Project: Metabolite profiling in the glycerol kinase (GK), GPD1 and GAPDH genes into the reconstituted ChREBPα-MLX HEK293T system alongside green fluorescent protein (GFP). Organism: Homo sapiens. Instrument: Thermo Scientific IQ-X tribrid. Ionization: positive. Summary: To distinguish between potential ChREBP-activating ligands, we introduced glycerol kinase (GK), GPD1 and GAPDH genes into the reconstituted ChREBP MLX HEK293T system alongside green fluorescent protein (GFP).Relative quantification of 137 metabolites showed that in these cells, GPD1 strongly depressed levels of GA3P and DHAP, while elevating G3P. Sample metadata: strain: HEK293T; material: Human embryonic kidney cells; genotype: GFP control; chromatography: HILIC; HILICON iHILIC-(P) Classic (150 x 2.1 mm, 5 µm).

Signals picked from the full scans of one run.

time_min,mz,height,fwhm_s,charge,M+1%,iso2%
1.98,328.161,1.1e5,7,-,-,-
1.98,189.123,1.0e5,9,-,-,-
1.98,332.182,1.0e5,7,-,-,-
1.98,220.064,1.0e5,12,-,-,-
1.98,216.069,9.4e4,10,-,-,-
2.01,400.343,5.6e5,6,-,-,-
2.01,201.112,4.3e5,6,-,-,-
2.01,300.193,3.3e5,7,-,-,-
2.01,210.076,3.3e5,6,-,-,-
2.01,179.070,2.7e5,6,-,-,-
2.01,166.086,2.5e5,9,-,-,-
2.01,568.341,2.4e5,6,-,-,-
2.01,376.155,2.3e5,6,-,-,-
2.01,321.132,1.9e5,6,-,-,-
2.01,440.314,1.8e5,6,-,-,-
2.01,306.137,1.6e5,9,-,-,-
2.01,136.076,1.4e5,6,-,-,-
2.01,300.182,1.3e5,6,-,-,-
2.01,288.127,1.2e5,7,-,-,-
2.01,189.112,1.1e5,9,-,-,-
2.01,153.074,1.0e5,12,-,-,-
2.01,340.197,1.0e5,6,-,-,-
2.01,318.149,8.4e4,7,-,-,-
2.01,144.102,7.9e4,12,-,-,-
2.01,160.097,7.6e4,7,-,-,-
2.01,403.219,6.0e4,7,-,-,-
2.01,327.121,3.6e4,6,-,-,-
2.04,560.312,5.1e5,7,1,33,-
2.04,261.131,4.6e5,6,-,-,-
2.04,330.203,3.9e5,12,1,17,-
2.04,546.355,3.3e5,7,-,-,-
2.04,203.049,2.2e5,6,-,-,-
2.04,398.327,1.6e5,6,-,-,-
2.04,100.076,1.5e5,7,-,-,-
2.04,294.192,1.3e5,4,-,-,-
2.04,103.039,1.3e5,9,-,-,-
2.04,275.106,9.0e4,10,-,-,-
2.04,266.056,8.8e4,69,-,-,-
2.04,200.092,5.9e4,14,-,-,-
2.06,510.393,6.6e5,7,1,32,-
2.06,520.341,4.8e5,7,1,30,-
2.06,226.129,4.7e5,6,-,-,-
2.06,510.356,3.2e5,6,1,32,-
2.06,408.325,1.5e5,6,-,-,-
2.06,138.055,1.3e5,4,-,-,-
2.06,248.149,1.1e5,24,-,-,-
2.06,192.160,1.1e5,8,-,-,-
2.08,372.312,6.2e5,6,1,23,-
2.08,534.296,6.0e5,8,1,27,-
2.08,85.076,5.9e5,9,-,-,-
2.08,518.323,5.2e5,8,1,25,-
2.08,282.280,4.1e5,8,1,19,-
2.08,103.087,3.5e5,8,-,-,-
2.08,508.341,3.3e5,6,-,-,-
2.08,296.171,2.8e5,7,-,-,-
2.08,165.113,1.5e5,21,-,-,-
2.08,223.108,9.0e4,11,-,-,-
2.08,111.092,4.7e4,23,-,-,-
2.11,107.070,5.7e5,11,-,-,-
2.11,240.181,3.9e5,6,-,-,-
2.11,114.091,3.3e5,6,-,-,-
2.11,174.113,3.0e5,15,-,-,-
2.11,504.344,1.1e5,9,-,-,-
2.11,131.016,9.9e4,8,-,-,-
2.11,204.123,9.3e4,11,-,-,-
2.11,102.037,8.6e4,8,-,-,-
2.11,250.165,6.7e4,9,-,-,-
2.11,130.032,5.3e4,6,-,-,-
2.13,339.156,4.5e5,8,-,-,-
2.13,150.055,3.2e5,6,-,-,-
2.13,124.076,2.5e5,11,-,-,-
2.13,182.081,2.3e5,6,-,-,-
2.13,252.090,2.2e5,6,-,-,-
2.13,298.275,2.1e5,8,-,-,-
2.13,184.097,2.0e5,8,-,-,-
2.13,205.064,1.9e5,5,-,-,-
2.13,224.059,1.5e5,14,-,-,-
2.13,370.296,1.4e5,6,-,-,-
2.13,98.060,1.3e5,6,-,-,-
2.13,162.076,1.2e5,6,-,-,-
2.13,206.048,1.1e5,11,-,-,-
2.13,284.134,9.5e4,6,-,-,-
2.13,233.139,9.1e4,9,-,-,-
2.13,235.076,8.2e4,6,-,-,-
2.13,493.377,8.1e4,6,-,-,-
2.13,265.112,6.9e4,15,-,-,-
2.13,267.108,4.0e4,6,-,-,-
2.16,285.091,3.9e5,5,1,12,-
2.16,233.150,3.7e5,8,-,-,-
2.16,277.119,2.9e5,6,-,-,-
2.16,162.059,2.8e5,5,-,-,-
2.16,491.362,2.6e5,6,-,-,-
2.16,217.065,2.3e5,5,-,-,-
2.16,172.097,1.9e5,8,-,-,-
2.16,247.111,1.2e5,9,-,-,-
2.16,281.150,1.2e5,12,-,-,-
2.16,208.097,8.5e4,14,-,-,-
2.16,216.123,8.4e4,12,-,-,-
2.16,250.129,8.1e4,11,-,-,-
2.16,110.060,5.8e4,8,-,-,-
2.16,240.124,4.9e4,11,-,-,-
2.16,262.129,4.6e4,9,-,-,-
2.16,158.118,4.0e4,18,-,-,-
2.19,134.081,5.6e5,5,-,-,-
2.19,170.118,4.4e5,6,-,-,-
2.19,291.085,3.1e5,5,-,-,-
2.19,235.118,2.9e5,5,-,-,-
2.19,344.280,2.6e5,6,-,-,-
2.19,207.124,2.3e5,54,-,-,-
2.19,176.092,2.2e5,8,-,-,-
2.19,188.128,1.8e5,6,-,-,-
2.19,106.050,1.6e5,5,-,-,-
2.19,318.167,8.8e4,5,-,-,-
2.19,344.165,8.0e4,9,-,-,-
2.19,269.110,7.7e4,8,-,-,-
2.19,214.108,5.6e4,14,-,-,-
2.19,143.082,5.3e4,14,-,-,-
2.19,218.139,3.6e4,9,-,-,-
2.21,215.139,7.0e5,8,1,9,-
2.21,163.097,6.4e5,4,-,-,-
2.21,191.092,5.9e5,4,-,-,-
2.21,189.124,5.2e5,6,-,-,-
2.21,275.111,4.4e5,5,-,-,-
2.21,100.022,4.2e5,4,-,-,-
2.21,233.113,4.2e5,4,-,-,-
2.21,286.177,3.5e5,8,-,-,-
2.21,219.134,3.1e5,4,-,-,-
2.21,316.187,3.1e5,8,-,-,-
2.21,296.136,2.5e5,6,-,-,-
2.21,357.214,2.3e5,6,-,-,-
2.21,247.129,2.2e5,6,-,-,-
2.21,103.039,1.9e5,8,-,-,-
2.21,300.156,1.8e5,9,-,-,-
2.21,234.134,1.7e5,6,-,-,-
2.21,226.181,1.6e5,9,-,-,-
2.21,366.214,1.5e5,8,-,-,-
2.21,87.044,1.4e5,6,-,-,-
2.21,142.086,1.4e5,48,-,-,-
2.21,344.182,1.4e5,9,-,-,-
2.21,241.105,1.3e5,6,-,-,-
2.21,105.001,1.1e5,4,-,-,-
2.21,211.107,1.0e5,8,-,-,-
2.21,294.145,9.7e4,6,-,-,-
2.21,397.209,8.9e4,6,-,-,-
2.21,70.065,4.8e4,36,-,-,-
2.21,251.056,4.8e4,6,-,-,-
2.21,238.108,4.0e4,11,-,-,-
2.24,460.358,4.4e5,6,-,-,-
2.24,190.108,3.9e5,66,1,12,-
2.24,242.114,2.8e5,5,-,-,-
2.24,203.103,2.7e5,5,-,-,-
2.24,288.217,2.3e5,6,-,-,-
2.24,170.081,2.3e5,6,-,-,-
2.24,260.161,1.6e5,6,-,-,-
2.24,312.192,1.5e5,9,-,-,-
2.24,185.092,1.4e5,6,-,-,-
2.24,343.198,1.2e5,6,-,-,-
2.24,154.086,1.2e5,15,-,-,-
2.24,156.102,1.0e5,8,-,-,-
2.24,427.219,8.7e4,6,-,-,-
2.24,195.977,4.5e4,6,-,-,-
2.26,247.167,5.3e5,9,1,12,-
2.26,125.071,3.9e5,11,-,-,-
2.26,119.082,1.8e5,14,-,-,-
2.26,226.083,1.4e5,9,-,-,-
2.26,360.275,1.1e5,6,-,-,-
2.26,250.082,1.1e5,17,-,-,-
2.26,436.230,8.5e4,11,-,-,-
2.26,182.191,7.0e4,64,-,-,-
2.26,323.107,6.9e4,5,-,-,-
2.26,286.140,6.8e4,11,-,-,-
2.26,298.347,5.8e4,11,-,-,-
2.26,169.097,5.5e4,50,-,-,-
2.26,359.328,4.5e4,8,-,-,-
2.26,147.113,4.1e4,20,-,-,-
2.26,279.160,3.9e4,39,-,-,-
2.26,193.002,3.8e4,75,-,-,-
2.26,102.066,3.6e4,109,-,-,-
2.29,103.087,2.7e5,19,-,-,-
2.29,156.077,6.0e4,20,-,-,-
2.34,114.068,3.7e4,25,-,-,-
2.37,194.085,1.5e5,40,-,-,-
2.37,187.108,7.7e4,22,-,-,-
2.39,314.092,4.7e4,22,-,-,-
2.39,176.128,4.5e4,24,-,-,-
2.42,300.093,3.9e5,23,-,-,-
2.42,120.066,2.4e5,28,-,-,-
2.42,300.103,7.8e4,22,-,-,-
2.42,402.072,7.5e4,22,-,-,-
2.42,509.186,7.0e4,20,-,-,-
2.42,250.988,6.9e4,57,-,-,-
2.42,277.101,3.9e4,47,-,-,-
2.42,74.525,3.7e4,22,-,-,-
2.47,146.030,7.0e4,13,-,-,-
2.50,147.031,3.8e5,17,1,6,-
2.50,100.022,2.9e5,17,-,-,-
2.50,123.061,2.0e5,9,1,16,19
2.50,286.177,1.6e5,33,-,-,-
2.50,123.060,1.5e5,13,-,-,-
2.50,298.090,1.5e5,14,-,-,-
